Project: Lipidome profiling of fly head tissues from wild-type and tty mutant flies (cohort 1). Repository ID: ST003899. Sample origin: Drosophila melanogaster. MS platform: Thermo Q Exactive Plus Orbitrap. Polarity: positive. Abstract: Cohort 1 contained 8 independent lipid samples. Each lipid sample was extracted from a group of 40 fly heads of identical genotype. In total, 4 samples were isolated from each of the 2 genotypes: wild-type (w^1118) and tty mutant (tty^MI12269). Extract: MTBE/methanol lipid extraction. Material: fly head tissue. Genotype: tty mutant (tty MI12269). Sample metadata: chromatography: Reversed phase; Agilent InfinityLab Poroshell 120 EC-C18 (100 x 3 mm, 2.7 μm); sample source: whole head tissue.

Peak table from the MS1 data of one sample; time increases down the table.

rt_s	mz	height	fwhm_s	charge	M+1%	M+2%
682	317.320	1.4e5	12	1	26	-
682	526.410	1.2e5	15	1	34	-
682	315.232	1.1e5	11	-	-	-
682	376.308	8.5e4	21	-	-	-
682	693.455	7.2e4	13	1	41	-
682	426.394	6.7e4	11	-	-	-
682	902.896	4.5e5	10	1	28	-
682	411.300	2.8e5	12	1	28	36
682	399.265	8.5e4	12	1	32	-
682	365.302	5.9e4	29	-	-	-
683	355.215	7.8e4	12	-	-	-
683	356.292	7.5e4	16	-	-	-
684	905.404	2.5e5	12	-	-	-
684	798.564	5.2e4	14	-	-	-
684	372.347	5.1e4	24	-	-	-
684	365.266	9.7e4	12	-	-	-
684	569.435	7.9e4	15	-	-	-
685	332.292	5.5e5	10	1	22	-
685	478.178	3.3e5	11	-	-	-
685	321.240	7.7e4	19	-	-	-
685	689.503	7.4e4	13	1	33	-
685	304.261	5.1e4	12	-	-	-
685	365.136	2.3e5	23	-	-	-
685	343.284	1.9e5	12	1	24	-
685	371.101	1.2e5	11	-	-	-
685	355.368	1.1e5	10	-	-	-
685	383.331	5.0e4	16	-	-	-
686	480.174	7.0e4	12	-	-	-
686	580.397	6.7e4	10	-	-	-
686	408.298	5.1e4	10	-	-	-
686	479.177	9.5e4	11	-	-	-
686	337.310	6.6e4	25	-	-	-
686	406.297	5.1e4	9	-	-	-
687	411.326	5.7e5	15	1	34	5
687	402.338	5.0e5	8	1	24	-
687	401.342	1.4e5	15	-	-	-
687	335.255	1.0e5	11	-	-	-
687	703.450	5.9e4	9	-	-	-
687	330.300	5.5e4	17	-	-	-
687	407.294	1.9e5	11	-	-	-
687	397.271	7.2e4	14	-	-	-
687	365.314	6.8e4	11	-	-	-
688	337.104	1.9e5	23	1	20	-
688	546.507	7.7e4	16	-	-	-
688	385.312	5.4e4	9	-	-	-
688	360.319	4.9e5	11	1	11	-
688	382.301	2.4e5	13	-	-	-
688	437.287	2.3e5	12	-	-	-
688	450.278	1.1e5	33	-	-	-
689	301.211	3.7e5	13	1	19	-
689	988.656	9.7e4	12	1	64	-
689	451.318	3.8e5	14	1	32	-
689	788.552	1.8e5	12	-	-	-
689	425.305	1.0e5	12	1	31	-
689	554.405	8.1e4	10	1	32	-
689	413.341	7.5e4	10	-	-	-
689	433.253	5.4e4	11	1	38	-
690	311.306	2.6e5	13	1	21	-
690	429.336	2.2e5	13	1	38	-
690	460.363	1.6e5	14	-	-	-
690	339.326	1.0e5	46	-	-	-
690	355.284	1.0e5	12	-	-	-
690	392.373	9.5e4	12	-	-	-
690	438.291	6.1e4	12	-	-	-
690	474.394	1.1e5	12	-	-	-
690	568.428	5.4e4	10	-	-	-
691	545.504	1.7e5	15	-	-	-
691	672.504	1.1e5	17	-	-	-
692	404.373	8.8e4	15	-	-	-
692	551.425	1.0e5	11	1	53	-
692	502.410	7.4e4	18	-	-	-
693	789.556	8.1e4	12	-	-	-
693	538.145	7.7e4	24	-	-	-
693	369.242	1.1e5	11	-	-	-
694	378.323	1.9e5	12	-	-	-
694	486.443	1.5e5	13	-	-	-
695	396.334	3.4e5	15	-	-	-
695	648.460	1.7e5	16	-	-	-
696	877.484	2.6e5	12	1	53	15
696	855.502	1.9e5	11	1	49	17
696	545.456	9.1e4	17	-	-	-
696	342.337	9.1e4	31	1	25	-
696	899.466	6.4e4	8	1	57	-
696	327.227	4.5e5	11	1	19	-
696	351.287	4.4e5	10	1	20	-
696	588.447	3.6e5	10	1	38	-
696	595.472	2.5e5	15	1	46	10
696	822.513	1.6e5	13	1	54	18
696	313.180	1.2e5	11	1	24	-
696	554.342	8.6e4	12	1	39	-
696	331.321	8.1e4	12	-	-	-
696	827.468	8.1e4	12	1	50	-
696	649.463	7.2e4	15	-	-	-
696	327.174	7.1e4	14	-	-	-
696	593.402	5.4e4	10	-	-	-
696	396.347	5.1e4	12	-	-	-
698	356.279	5.0e5	12	1	20	-
698	315.229	2.4e5	9	1	21	-
698	357.300	1.2e5	17	-	-	-
699	730.465	2.5e5	14	1	44	14
